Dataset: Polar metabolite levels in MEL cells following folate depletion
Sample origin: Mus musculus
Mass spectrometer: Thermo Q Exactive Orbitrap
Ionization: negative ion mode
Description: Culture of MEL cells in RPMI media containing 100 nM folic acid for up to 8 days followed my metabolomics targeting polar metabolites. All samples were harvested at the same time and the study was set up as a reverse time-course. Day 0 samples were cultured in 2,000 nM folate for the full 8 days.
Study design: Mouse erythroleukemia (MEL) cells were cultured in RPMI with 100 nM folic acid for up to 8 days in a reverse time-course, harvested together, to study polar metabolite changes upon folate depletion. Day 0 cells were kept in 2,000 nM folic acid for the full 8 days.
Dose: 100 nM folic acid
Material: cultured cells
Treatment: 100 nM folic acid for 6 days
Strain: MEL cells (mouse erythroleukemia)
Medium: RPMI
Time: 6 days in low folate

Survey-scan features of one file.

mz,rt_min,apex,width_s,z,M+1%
130.999,10.62,1.8e5,34,-,-
213.002,10.62,1.7e5,18,-,-
337.042,10.62,1.6e5,18,-,-
423.041,10.62,1.3e5,14,-,-
390.983,10.62,1.3e5,21,-,-
198.955,10.62,1.2e5,44,-,-
372.972,10.62,1.1e5,25,-,-
421.040,10.62,1.0e5,16,-,-
208.047,10.62,8.5e4,25,-,-
343.030,10.62,7.5e4,14,-,-
293.014,10.62,6.3e4,14,-,-
487.022,10.62,6.1e4,16,-,-
425.004,10.62,6.0e4,12,-,-
143.072,10.62,5.7e4,16,-,-
389.986,10.62,4.2e4,9,-,-
357.108,10.62,2.9e4,9,-,-
193.024,10.66,3.7e5,53,-,-
419.069,10.66,3.2e5,18,1,15
140.012,10.66,3.2e5,12,-,-
96.978,10.66,2.8e5,16,-,-
133.015,10.66,2.1e5,41,-,-
142.999,10.66,2.0e5,28,-,-
191.030,10.66,1.6e5,12,-,-
125.900,10.66,1.4e5,21,-,-
200.021,10.66,1.2e5,32,-,-
380.048,10.66,1.1e5,23,-,-
184.048,10.66,8.4e4,12,-,-
100.012,10.66,6.3e4,21,-,-
115.077,10.66,6.2e4,35,-,-
188.021,10.66,5.8e4,25,-,-
139.027,10.66,5.7e4,12,-,-
154.063,10.66,5.3e4,9,-,-
258.922,10.66,5.1e4,9,-,-
166.015,10.66,5.0e4,23,-,-
190.934,10.66,4.8e4,18,-,-
296.066,10.66,4.6e4,14,-,-
228.029,10.66,4.3e4,16,-,-
109.041,10.66,4.2e4,16,-,-
100.988,10.66,3.6e4,12,-,-
197.959,10.66,3.1e4,9,-,-
